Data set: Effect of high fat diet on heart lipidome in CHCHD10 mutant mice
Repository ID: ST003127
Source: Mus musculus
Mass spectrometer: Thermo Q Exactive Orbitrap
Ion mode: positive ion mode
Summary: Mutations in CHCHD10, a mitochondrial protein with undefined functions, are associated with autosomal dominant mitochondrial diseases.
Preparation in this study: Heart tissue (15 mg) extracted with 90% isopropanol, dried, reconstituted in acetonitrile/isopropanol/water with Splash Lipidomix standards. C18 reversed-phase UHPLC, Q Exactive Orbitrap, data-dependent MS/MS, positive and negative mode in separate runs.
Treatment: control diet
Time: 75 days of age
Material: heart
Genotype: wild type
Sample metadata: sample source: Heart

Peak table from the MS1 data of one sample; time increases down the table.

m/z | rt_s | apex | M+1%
826.6634 | 1235 | 3.5e6 | 55
1180.0910 | 1235 | 3.5e6 | 82
744.6250 | 1235 | 1.3e6 | -
1158.1089 | 1235 | 9.7e5 | 105
828.6895 | 1235 | 9.5e5 | 58
808.6569 | 1235 | 5.8e5 | -
850.5698 | 1235 | 4.7e5 | -
712.5868 | 1236 | 3.9e6 | 51
679.6707 | 1236 | 1.7e6 | 44
717.5421 | 1236 | 1.3e6 | 46
600.5705 | 1236 | 9.4e5 | 44
556.5451 | 1236 | 7.8e5 | 44
674.5701 | 1236 | 3.1e5 | -
798.6003 | 1237 | 3.1e6 | 46
630.5219 | 1237 | 3.0e6 | 45
828.5838 | 1237 | 2.6e6 | 49
636.6007 | 1237 | 1.9e6 | 41
693.6859 | 1237 | 1.9e6 | 51
1184.1254 | 1237 | 1.1e6 | 77
665.6549 | 1237 | 5.4e5 | 51
820.5842 | 1237 | 5.3e5 | 59
619.5830 | 1237 | 5.2e5 | -
809.6152 | 1237 | 3.5e5 | -
968.6994 | 1238 | 4.1e6 | 57
624.2358 | 1238 | 3.3e6 | 61
665.5110 | 1238 | 2.4e6 | 46
864.6461 | 1238 | 1.1e6 | 56
650.6184 | 1238 | 9.4e5 | 43
923.6072 | 1238 | 4.2e5 | -
1188.7514 | 1238 | 4.1e5 | -
984.6739 | 1238 | 4.1e5 | -
946.7178 | 1239 | 6.2e6 | 58
707.5008 | 1239 | 2.5e6 | 49
854.6044 | 1239 | 1.6e6 | 67
669.5445 | 1239 | 1.2e6 | 41
644.5969 | 1239 | 8.7e5 | 51
920.6411 | 1239 | 7.6e5 | 51
715.6742 | 1239 | 4.3e5 | -
800.6511 | 1240 | 5.1e6 | 52
892.6778 | 1240 | 3.7e6 | 56
726.5407 | 1240 | 8.2e5 | 52
928.7062 | 1240 | 7.8e5 | 57
626.5863 | 1240 | 6.2e5 | -
698.5924 | 1240 | 3.9e5 | -
802.5719 | 1242 | 5.6e6 | 49
371.3153 | 1242 | 4.1e6 | -
746.6046 | 1242 | 1.8e6 | 61
903.6542 | 1242 | 7.7e5 | -
818.5479 | 1242 | 6.1e5 | -
836.1681 | 1242 | 5.7e5 | -
874.6988 | 1242 | 5.1e5 | -
744.2065 | 1242 | 4.4e5 | -
814.5378 | 1242 | 4.0e5 | -
833.1559 | 1242 | 3.5e5 | -
851.6379 | 1243 | 6.1e6 | 68
876.6820 | 1244 | 1.3e6 | 63
738.6013 | 1244 | 1.2e6 | 47
824.5530 | 1244 | 4.0e5 | -
872.6357 | 1245 | 1.1e6 | 73
642.5451 | 1246 | 5.6e6 | 43
866.6614 | 1246 | 5.2e6 | 54
775.6686 | 1246 | 2.5e6 | 54
819.6938 | 1246 | 2.2e6 | 53
625.5185 | 1246 | 1.2e6 | -
552.6075 | 1247 | 5.9e6 | 42
1191.7794 | 1247 | 4.1e6 | 80
645.5433 | 1247 | 1.7e6 | 64
345.3265 | 1247 | 9.4e5 | -
647.5012 | 1247 | 7.3e5 | -
633.6159 | 1247 | 5.4e5 | -
845.7198 | 1247 | 5.1e5 | -
626.5129 | 1249 | 5.4e6 | 31
604.5774 | 1249 | 5.0e6 | -
385.2732 | 1249 | 3.7e6 | 28
588.5572 | 1249 | 2.9e6 | 46
846.6197 | 1249 | 2.6e6 | 51
569.5399 | 1249 | 2.0e6 | -
706.5698 | 1249 | 1.1e6 | -
770.6499 | 1249 | 1.0e6 | -
1165.7640 | 1249 | 6.9e5 | -
807.1411 | 1249 | 4.9e5 | -
363.2888 | 1249 | 4.5e5 | -
668.5607 | 1250 | 2.6e6 | 45
839.6970 | 1250 | 2.1e6 | 67
918.7582 | 1250 | 8.5e5 | 71
1190.7613 | 1250 | 4.4e5 | -
868.6771 | 1251 | 5.0e6 | 60
896.6356 | 1251 | 8.0e5 | 60
886.5860 | 1251 | 5.6e5 | -
732.5856 | 1252 | 2.6e6 | 51
609.5338 | 1252 | 9.7e5 | -
1198.0870 | 1252 | 8.0e5 | -
674.5721 | 1252 | 3.6e5 | -
871.6177 | 1252 | 3.4e5 | -
598.5412 | 1252 | 3.3e5 | -
783.6089 | 1253 | 3.8e6 | 27
732.6254 | 1253 | 1.3e6 | 50
810.1502 | 1253 | 1.1e6 | -
877.6396 | 1253 | 1.0e6 | 54
996.7336 | 1253 | 8.9e5 | -
818.6069 | 1253 | 5.0e5 | 64
1166.7693 | 1253 | 4.8e5 | -
673.5137 | 1253 | 4.6e5 | -
577.5183 | 1253 | 4.0e5 | -
735.5716 | 1253 | 3.5e5 | -
894.6273 | 1254 | 1.4e6 | 46
800.6723 | 1254 | 9.0e5 | -
1182.7923 | 1254 | 6.7e5 | 64
588.5325 | 1254 | 4.7e5 | 38
832.5823 | 1254 | 4.4e5 | -
707.5759 | 1254 | 3.7e5 | -
778.5717 | 1256 | 2.6e6 | 43
762.6370 | 1256 | 1.0e6 | 54
1173.7690 | 1256 | 5.9e5 | 77
868.6065 | 1256 | 5.1e5 | -
625.5593 | 1256 | 3.4e5 | -
568.5662 | 1257 | 2.0e6 | 39
904.6781 | 1257 | 9.9e5 | 70
1188.7497 | 1257 | 5.3e5 | -
800.5542 | 1257 | 4.1e5 | -
920.6403 | 1257 | 4.1e5 | 65
997.3083 | 1257 | 3.8e5 | -
615.4953 | 1257 | 3.8e5 | -
742.6180 | 1257 | 3.5e5 | -
996.3092 | 1258 | 3.5e5 | -
827.5736 | 1258 | 3.3e5 | -
717.5419 | 1259 | 3.0e6 | 44
832.6196 | 1259 | 1.1e6 | 37
733.5164 | 1259 | 8.8e5 | 49
367.3201 | 1259 | 4.1e5 | -
644.5608 | 1260 | 5.2e6 | 46
670.5762 | 1260 | 2.2e6 | 44
675.5321 | 1260 | 1.2e6 | 51
651.5335 | 1260 | 6.8e5 | 42
728.6186 | 1260 | 5.7e5 | 57
311.2365 | 1260 | 5.3e5 | -
758.6413 | 1260 | 4.1e5 | -
635.5405 | 1260 | 3.7e5 | -
669.5445 | 1261 | 3.3e6 | 49
649.5162 | 1261 | 3.0e6 | 50
341.3046 | 1261 | 3.0e6 | 23
653.5500 | 1261 | 2.8e6 | 47
902.6986 | 1261 | 2.8e6 | 64
850.6308 | 1261 | 1.1e6 | -
609.5232 | 1261 | 1.0e6 | -
665.4899 | 1261 | 8.1e5 | 51
624.6024 | 1261 | 5.0e5 | 58
657.4851 | 1261 | 4.7e5 | -
822.5974 | 1261 | 3.8e5 | 71
776.5042 | 1261 | 3.6e5 | -
665.5834 | 1261 | 3.1e5 | -
536.1651 | 1261 | 3.0e5 | -
602.5476 | 1263 | 5.6e6 | 36
564.6440 | 1263 | 3.4e6 | 45
796.5820 | 1263 | 2.6e6 | 42
828.6480 | 1263 | 1.9e6 | 53
800.6162 | 1263 | 1.9e6 | 51
618.5215 | 1263 | 9.6e5 | 60
655.5267 | 1263 | 8.3e5 | 34
716.6176 | 1263 | 7.7e5 | 55
756.6329 | 1263 | 6.9e5 | 44
681.6861 | 1263 | 6.5e5 | 36
782.6488 | 1263 | 5.3e5 | 64
646.5451 | 1263 | 4.6e5 | -
544.5449 | 1263 | 4.1e5 | -
918.6939 | 1263 | 3.7e5 | 69
638.6188 | 1263 | 3.3e5 | -
785.2322 | 1263 | 3.0e5 | -
709.5165 | 1264 | 4.2e6 | 46
671.5580 | 1264 | 2.9e6 | 47
828.5874 | 1264 | 1.7e6 | 52
650.5713 | 1264 | 1.7e6 | 46
632.5976 | 1264 | 8.6e5 | 41
624.5556 | 1264 | 6.7e5 | -
730.6334 | 1264 | 5.1e5 | 52
818.5631 | 1264 | 4.8e5 | 57
1182.1064 | 1264 | 4.7e5 | 82
790.5358 | 1264 | 4.3e5 | -
667.5265 | 1265 | 4.9e6 | 47
748.5846 | 1265 | 4.0e6 | 44
612.5919 | 1265 | 1.9e6 | 43
758.6013 | 1265 | 1.8e6 | 52
770.5664 | 1265 | 1.2e6 | 37
1145.1257 | 1265 | 6.9e5 | 49
728.5952 | 1265 | 6.5e5 | 45
389.3047 | 1265 | 6.5e5 | -
684.5046 | 1265 | 6.1e5 | -
1167.1074 | 1265 | 4.2e5 | -
909.7072 | 1266 | 1.0e6 | 60
634.5743 | 1266 | 7.9e5 | 40
745.6220 | 1266 | 5.2e5 | -
931.6891 | 1266 | 4.2e5 | 92
850.5685 | 1266 | 3.1e5 | -
638.6552 | 1267 | 5.6e6 | 44
1130.1252 | 1267 | 5.1e6 | 83
624.6417 | 1267 | 3.3e6 | 38
610.6256 | 1267 | 2.6e6 | 44
609.6041 | 1267 | 2.6e6 | 23
623.6193 | 1267 | 2.3e6 | -
1152.1075 | 1267 | 2.2e6 | 79
603.5228 | 1267 | 2.2e6 | 37
960.7333 | 1267 | 2.0e6 | 70
982.7153 | 1267 | 1.9e6 | 62
824.6154 | 1267 | 1.8e6 | -
876.6831 | 1267 | 1.8e6 | 51
852.6830 | 1267 | 1.1e6 | -
282.2787 | 1267 | 8.3e5 | -
310.3101 | 1267 | 8.0e5 | -
1136.8025 | 1267 | 6.2e5 | 64
720.6716 | 1267 | 5.9e5 | 37
892.6785 | 1267 | 5.6e5 | 50
894.6922 | 1267 | 5.1e5 | -
764.6410 | 1267 | 4.4e5 | 59
281.2947 | 1267 | 3.1e5 | -
838.6823 | 1269 | 1.2e6 | -
738.6010 | 1269 | 7.5e5 | 63
792.6678 | 1269 | 7.0e5 | 69
1158.7845 | 1269 | 5.4e5 | 67
618.5453 | 1269 | 5.0e5 | -
1193.1238 | 1269 | 4.6e5 | 99
779.5982 | 1269 | 3.7e5 | -
623.5006 | 1269 | 3.1e5 | -
810.6815 | 1270 | 2.3e6 | 48
387.2889 | 1270 | 7.3e5 | 29
1171.1413 | 1270 | 6.8e5 | 96
650.6181 | 1270 | 6.7e5 | 54
848.6377 | 1270 | 5.5e5 | 73
707.7018 | 1270 | 4.9e5 | 44
874.7330 | 1270 | 4.6e5 | 73
743.5575 | 1270 | 3.9e5 | -
744.5895 | 1270 | 3.7e5 | 41
654.5790 | 1270 | 3.5e5 | -
830.6618 | 1271 | 4.0e6 | 53
804.6462 | 1271 | 1.9e6 | 44
849.6803 | 1271 | 1.2e6 | 50
800.6535 | 1271 | 5.7e5 | -
698.5927 | 1272 | 9.0e5 | -
569.5686 | 1272 | 4.1e5 | -
693.6865 | 1272 | 3.2e5 | -
880.6761 | 1273 | 7.8e5 | 54
760.6179 | 1273 | 3.8e5 | -
806.6467 | 1274 | 5.3e6 | 47
811.6608 | 1274 | 1.9e6 | 51
822.6225 | 1274 | 6.7e5 | -
784.6657 | 1276 | 4.6e6 | 53
833.7092 | 1276 | 2.8e6 | 49
908.6426 | 1276 | 2.1e6 | 44
858.6360 | 1276 | 1.8e6 | 62
766.6547 | 1276 | 1.4e6 | 53
774.6368 | 1276 | 9.6e5 | 53
881.6225 | 1276 | 6.9e5 | 56
880.6185 | 1276 | 5.8e5 | -
1010.7499 | 1276 | 5.0e5 | 60
604.6022 | 1276 | 3.4e5 | -
924.6157 | 1276 | 3.2e5 | -
854.6540 | 1276 | 3.1e5 | -
839.6387 | 1277 | 4.2e6 | 49
891.6539 | 1277 | 1.1e6 | 58
824.1664 | 1277 | 1.0e6 | -
735.5320 | 1277 | 4.8e5 | 74
699.5958 | 1277 | 3.9e5 | -
882.6901 | 1277 | 3.9e5 | -
862.6347 | 1277 | 3.8e5 | 67
814.5348 | 1277 | 3.3e5 | -
900.6002 | 1277 | 3.3e5 | -
878.6991 | 1278 | 2.5e6 | 58
719.5578 | 1278 | 1.9e6 | 43
802.7653 | 1278 | 8.0e5 | -
743.7040 | 1278 | 4.5e5 | -
714.6026 | 1279 | 5.6e6 | 53
591.4955 | 1279 | 4.8e6 | 44
627.5347 | 1279 | 1.8e6 | -
607.4697 | 1279 | 9.8e5 | 47
704.6169 | 1279 | 6.4e5 | -
854.6034 | 1279 | 4.4e5 | -
341.3046 | 1280 | 5.2e6 | 22
551.5030 | 1280 | 3.8e6 | 31
832.6197 | 1280 | 2.4e6 | 48
361.2732 | 1280 | 1.1e6 | 23
671.5593 | 1280 | 8.6e5 | -
746.6404 | 1280 | 8.0e5 | 61
1186.0165 | 1280 | 7.8e5 | 86
829.6888 | 1280 | 7.6e5 | -
676.5864 | 1280 | 5.4e5 | 41
697.5758 | 1280 | 4.3e5 | -
844.6433 | 1280 | 4.3e5 | -
569.5137 | 1280 | 3.5e5 | -
633.4852 | 1281 | 5.8e6 | 42
808.6197 | 1281 | 4.9e6 | 48
629.5495 | 1281 | 3.7e6 | 47
595.5293 | 1281 | 3.0e6 | 41
912.7062 | 1281 | 3.0e6 | 60
646.5756 | 1281 | 1.5e6 | 45
651.5317 | 1281 | 1.1e6 | 52
830.6027 | 1281 | 1.1e6 | 58
655.5649 | 1281 | 6.7e5 | 48
917.6628 | 1281 | 6.7e5 | -
672.5914 | 1281 | 4.8e5 | -
1167.7805 | 1281 | 4.1e5 | 84
1184.8069 | 1281 | 4.1e5 | -
287.2365 | 1281 | 4.0e5 | -
290.2685 | 1281 | 3.1e5 | -
918.6957 | 1283 | 2.2e6 | 66
856.6767 | 1283 | 1.6e6 | 67
725.3960 | 1283 | 1.1e6 | 40
852.6825 | 1283 | 1.1e6 | 58
798.6343 | 1283 | 7.6e5 | 61
895.6791 | 1283 | 5.1e5 | 79
654.6027 | 1283 | 3.9e5 | -
694.6339 | 1283 | 3.5e5 | -
705.4970 | 1283 | 3.5e5 | -
680.6180 | 1284 | 9.9e5 | 47
632.5288 | 1284 | 3.9e5 | -
728.5043 | 1285 | 1.1e6 | 50
711.5144 | 1285 | 6.9e5 | 48
702.4885 | 1285 | 5.3e5 | 52
701.4842 | 1285 | 3.3e5 | -
861.6757 | 1286 | 3.5e5 | -
712.6093 | 1286 | 3.5e5 | 54
1071.3285 | 1287 | 3.2e5 | 93
598.5590 | 1287 | 3.1e5 | -
854.6980 | 1289 | 1.0e6 | 58
644.5576 | 1289 | 5.8e5 | -
767.5371 | 1289 | 3.3e5 | -
746.6073 | 1290 | 5.8e6 | 59
647.5596 | 1290 | 1.8e6 | 35
810.6363 | 1290 | 1.3e6 | 74
834.6361 | 1290 | 1.0e6 | 46
367.3202 | 1290 | 9.5e5 | 21
740.6164 | 1290 | 8.7e5 | 62
751.5623 | 1290 | 6.7e5 | -
365.3046 | 1290 | 6.3e5 | 25
700.5876 | 1290 | 4.8e5 | 63
1194.7985 | 1290 | 3.6e5 | -
632.5374 | 1291 | 4.8e6 | 41
638.6174 | 1291 | 2.1e6 | 47
685.5164 | 1291 | 2.1e6 | 46
558.5605 | 1291 | 2.0e6 | 37
974.7492 | 1291 | 1.9e6 | 56
996.7311 | 1291 | 1.4e6 | 59
652.6343 | 1291 | 1.4e6 | 39
685.5747 | 1291 | 5.1e5 | -
552.5719 | 1291 | 4.9e5 | 52
702.6021 | 1291 | 3.2e5 | -
706.6329 | 1291 | 3.1e5 | -
695.7015 | 1292 | 4.4e6 | 53
1188.1561 | 1292 | 3.7e6 | 86
681.6857 | 1292 | 3.6e6 | 49
337.2732 | 1292 | 2.4e6 | 22
747.7325 | 1292 | 1.0e6 | 49
667.6663 | 1292 | 9.6e5 | 60
701.5415 | 1292 | 4.9e5 | 60
745.5727 | 1292 | 3.2e5 | -
690.6490 | 1293 | 6.7e5 | 40
264.2681 | 1293 | 6.1e5 | -
752.6389 | 1293 | 4.0e5 | -
561.5243 | 1293 | 3.2e5 | -
758.6045 | 1294 | 4.1e6 | 50
684.5712 | 1294 | 1.0e6 | -
578.6586 | 1294 | 8.9e5 | 49
733.7169 | 1294 | 6.9e5 | 64
866.6601 | 1294 | 5.7e5 | 70
626.6074 | 1294 | 5.2e5 | 46
579.5349 | 1294 | 4.7e5 | 43
1028.7722 | 1294 | 3.9e5 | 75
818.6623 | 1296 | 5.0e6 | 52
732.5890 | 1296 | 2.9e6 | 41
719.5578 | 1296 | 1.1e6 | 60
714.6025 | 1297 | 3.4e6 | 60
841.7148 | 1297 | 3.4e6 | 56
658.5529 | 1297 | 2.7e6 | 44
721.7172 | 1297 | 2.5e6 | 45
707.7016 | 1297 | 1.8e6 | 55
584.5764 | 1297 | 9.1e5 | 35
693.6859 | 1297 | 8.0e5 | 50
754.5707 | 1297 | 6.6e5 | 43
726.6242 | 1297 | 6.3e5 | 50
863.6967 | 1297 | 4.3e5 | 48
894.6933 | 1298 | 3.4e6 | 67
874.6521 | 1298 | 1.8e6 | 57
678.6504 | 1298 | 1.0e6 | 43
830.7071 | 1298 | 6.4e5 | 52
774.6350 | 1298 | 6.3e5 | 64
1052.7883 | 1298 | 4.3e5 | 81
742.6181 | 1298 | 3.2e5 | -
735.5315 | 1298 | 3.2e5 | -
803.6992 | 1299 | 5.0e6 | 53
693.5420 | 1299 | 2.8e6 | 44
820.6639 | 1299 | 1.9e6 | 46
664.6319 | 1299 | 1.7e6 | 47
709.5155 | 1299 | 8.9e5 | 63
896.6364 | 1299 | 6.3e5 | 62
575.5033 | 1299 | 6.1e5 | -
780.6682 | 1299 | 5.5e5 | -
743.7041 | 1299 | 5.0e5 | 48
798.6809 | 1300 | 2.1e6 | 43
1026.7729 | 1300 | 1.3e6 | 64
768.6275 | 1300 | 9.1e5 | 67
825.6798 | 1300 | 6.5e5 | 55
781.6722 | 1300 | 4.9e5 | -
